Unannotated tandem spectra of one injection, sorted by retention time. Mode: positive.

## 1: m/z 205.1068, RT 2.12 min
strong (>30%): 118.0693 146.0641 143.0769 144.0846 132.0849
medium (5-30%): 142.0692 115.0586 130.0691 159.0957 170.0639 117.0625 188.0741 91.0589 147.0672 119.0728
weak (<5%): 155.0646 145.0879 160.0799

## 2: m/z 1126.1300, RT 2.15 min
strong (>30%): 188.0744 205.1004 922.0096
medium (5-30%): 189.0770 206.1035 923.0155
weak (<5%): 146.0651 159.0961 190.0790 924.0150 132.0829

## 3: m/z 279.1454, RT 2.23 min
strong (>30%): 136.0799 116.0751
medium (5-30%): 119.0530 91.0591 137.0828 70.0710
weak (<5%): 118.0693 120.0831 107.0539 100.0809 120.0590 117.0786 118.0883 166.0883 84.0849

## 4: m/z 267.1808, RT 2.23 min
strong (>30%): 137.0637
medium (5-30%): 250.1461 120.0850 138.0662 179.0739
weak (<5%): 72.0856 103.0588 84.0848 166.0915 151.0828 74.0646 139.0715 149.0629 110.0794 91.0604 131.9796 251.1505 97.9741

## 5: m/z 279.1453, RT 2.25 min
strong (>30%): 136.0797
medium (5-30%): 116.0747 119.0531 91.0590 137.0833 70.0702
weak (<5%): 120.0852 114.0593 118.0692 120.0576 147.0484 117.0776 107.0542 84.0865 92.0629 118.0934

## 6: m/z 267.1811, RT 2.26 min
strong (>30%): 137.0639
medium (5-30%): 250.1462 120.0849 179.0740 138.0666 72.0859
weak (<5%): 162.0589 122.0412 151.0775 251.1505 166.0920 110.0753 84.0855 94.0456 156.0812 121.0870 131.0539 140.0733

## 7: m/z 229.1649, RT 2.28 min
strong (>30%): 116.0752 86.1009 70.0702
medium (5-30%): 110.0778 72.0872 84.0842 69.0775
weak (<5%): 105.0726 145.0823 84.0497

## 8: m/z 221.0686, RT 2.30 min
strong (>30%): 186.0935 108.0723 185.0856
medium (5-30%): 107.0639 159.0825 170.0757 169.0672 158.0700 110.0771
weak (<5%): 70.0734 109.0760 162.0610

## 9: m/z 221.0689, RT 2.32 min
strong (>30%): 186.0942 108.0724 185.0862
medium (5-30%): 107.0635 170.0733 187.0947 169.0683 156.0809 110.0746 84.0842 157.0689

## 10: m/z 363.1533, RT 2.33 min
strong (>30%): 304.0959 278.1139
medium (5-30%): 260.1073 150.0596 110.0757 305.0980 86.1013 130.0897 86.0382 111.0596 223.1559 279.1201 147.1153 178.1350 84.0860
weak (<5%): 232.1732 232.1090 216.1284

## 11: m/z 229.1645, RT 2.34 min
strong (>30%): 116.0745 86.1012
medium (5-30%): 70.0703 69.0759
weak (<5%): 84.0863 129.1067 72.0872 111.0589 117.0794 185.0733

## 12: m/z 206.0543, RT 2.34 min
strong (>30%): 178.0533 132.0480
medium (5-30%): 160.0443 118.0687 146.0651 104.0539 148.0427 179.0559 144.0846 143.0758 133.0506
weak (<5%): 162.0607 132.0858 142.0687 105.0393 147.0665 95.0544 144.0507

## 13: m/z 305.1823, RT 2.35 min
strong (>30%): 100.0803 146.0858
medium (5-30%): 110.0752 126.0958 84.0857 136.0659 150.0806 137.1113 125.0644 259.1679 132.1037 86.1020 130.0912 85.0332 129.1089 144.1060 156.0712 261.0917

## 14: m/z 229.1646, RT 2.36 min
strong (>30%): 116.0749 86.1011 70.0702
medium (5-30%): 69.0743 110.0756
weak (<5%): 84.0866 138.0953 87.1060 152.0861 72.0847 118.0762 130.0712 121.0825

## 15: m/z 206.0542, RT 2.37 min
strong (>30%): 178.0533 132.0477
medium (5-30%): 160.0438 118.0685 179.0576 162.0592 146.0635
weak (<5%): 104.0544 133.0526 143.0759 148.0440 132.0845 144.0829 105.0479 144.0495 130.0701 161.0442 115.0598

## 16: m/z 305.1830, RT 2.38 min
strong (>30%): 100.0796 146.0846 110.0759
medium (5-30%): 125.0646 159.1167 86.1003 72.0862 132.1068 126.0933 145.1016 266.1859 74.0663 144.1057 137.1117 259.1736 162.0580 136.0687 169.1373

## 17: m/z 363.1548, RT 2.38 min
strong (>30%): 304.0956 278.1162 260.1054
medium (5-30%): 305.0988 232.1126 86.0397 150.0584 279.1206
weak (<5%): 110.0764 205.0977 113.0753 176.0755 144.0853 111.0592 167.1119 261.1039 136.0823 276.1013

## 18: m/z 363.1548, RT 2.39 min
strong (>30%): 304.0958 278.1164
medium (5-30%): 260.1053 86.0407 305.0982 150.0584 113.0763
weak (<5%): 261.1131 176.0749 232.1102 279.1244 167.1117 84.0863 111.0587 110.0748 205.0992 86.1033 120.0864

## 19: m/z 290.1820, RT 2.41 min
strong (>30%): 162.0588
medium (5-30%): 242.0160 86.1021 132.1042 143.1223 84.0863 189.1265 136.0660 161.0533 70.0715 74.0647 152.0608
weak (<5%): 120.0843 163.0638 243.0186 116.0536 116.0743 144.0472

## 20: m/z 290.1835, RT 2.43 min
strong (>30%): 162.0589
medium (5-30%): 143.1220 132.1061 86.1013 242.0161 152.0601 136.0663 84.0494 84.0879 131.0849 130.0907 74.0660 163.0625 175.1208 189.1279 144.0474 110.0763 161.0538

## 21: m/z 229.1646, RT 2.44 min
strong (>30%): 116.0748 86.1011
medium (5-30%): 70.0708 72.0861
weak (<5%): 149.0634 69.0754 87.1053 182.1241 117.0772 123.0480 71.0740 84.0861 121.0684 110.0745 163.0751

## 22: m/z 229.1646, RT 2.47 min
strong (>30%): 116.0747 86.1009 70.0708
medium (5-30%): 72.0863 69.0756
weak (<5%): 117.0785 123.0493 149.0630 110.0759 84.0863 132.1060 121.0687 107.0537 87.1050 135.0828

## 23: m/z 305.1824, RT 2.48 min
strong (>30%): 100.0798 146.0844
medium (5-30%): 137.1113 85.0328 145.1009 110.0764 82.0702 125.0632 132.1068 143.0735 264.2092 86.1013 101.0807 266.1909 221.1679 128.0739 259.1679 116.0769

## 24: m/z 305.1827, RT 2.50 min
strong (>30%): 100.0802 146.0855
medium (5-30%): 137.1122 132.1063 145.1022 110.0740 85.0336 125.0624 264.2088 259.1674 266.1904 86.1012 156.0768 84.0852 101.0829 82.0710 74.0649 215.1443

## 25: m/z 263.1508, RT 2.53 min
strong (>30%): 137.0635
medium (5-30%): 159.0955 144.0848 170.0629 132.0844 70.0707 142.0674 86.1008 179.0723 72.0865 130.0691 122.0413 188.0747
weak (<5%): 84.0504 117.0626 120.0841 250.1491 160.0983

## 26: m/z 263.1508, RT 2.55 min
strong (>30%): 137.0636
medium (5-30%): 170.0638 86.1011 144.0855 159.0950 70.0704 132.0850 250.1491 142.0686 84.0859 122.0394 120.0851 72.0857 188.0751 179.0730
weak (<5%): 146.0634 84.0489 110.0738

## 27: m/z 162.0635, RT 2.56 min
strong (>30%): 144.0483 116.0538
medium (5-30%): 89.0437 145.0517 144.0822
weak (<5%): 107.0521 126.0393 133.0616

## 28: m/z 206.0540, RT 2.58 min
strong (>30%): 178.0538 132.0484
medium (5-30%): 160.0434 179.0578 104.0538
weak (<5%): 133.0516 105.0399 161.0468 118.0689 120.0846 84.0859

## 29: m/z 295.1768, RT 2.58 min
strong (>30%): 86.1013 136.0790
medium (5-30%): 164.0967 165.0572 120.0848 130.0898 182.0857 123.0472 84.0849 129.1064 147.1171 119.0536 69.0750 87.1036 147.0484 166.0894 201.1261 107.0535

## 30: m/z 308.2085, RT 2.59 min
strong (>30%): 137.1113 264.2098 221.1684 266.1894
medium (5-30%): 262.1952 220.1843 265.2139 138.1141 110.0754 267.1936 222.1994 84.0852 205.1739 222.1732 202.1003 86.1014
weak (<5%): 290.1871 246.2003

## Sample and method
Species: Mus musculus
Acquired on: impact
Study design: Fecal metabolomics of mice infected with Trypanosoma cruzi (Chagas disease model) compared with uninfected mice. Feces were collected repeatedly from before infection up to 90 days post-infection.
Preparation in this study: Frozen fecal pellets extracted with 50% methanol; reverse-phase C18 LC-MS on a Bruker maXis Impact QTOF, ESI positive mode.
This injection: method: LC-MS C18 positive ESI, maXis Impact; health: healthy; extract: 50% methanol; material: feces; latitude and longitude as deposited: 32.84 N, 117.26 W; time: day 0 post-infection; treatment: uninfected control; infection phase: pre
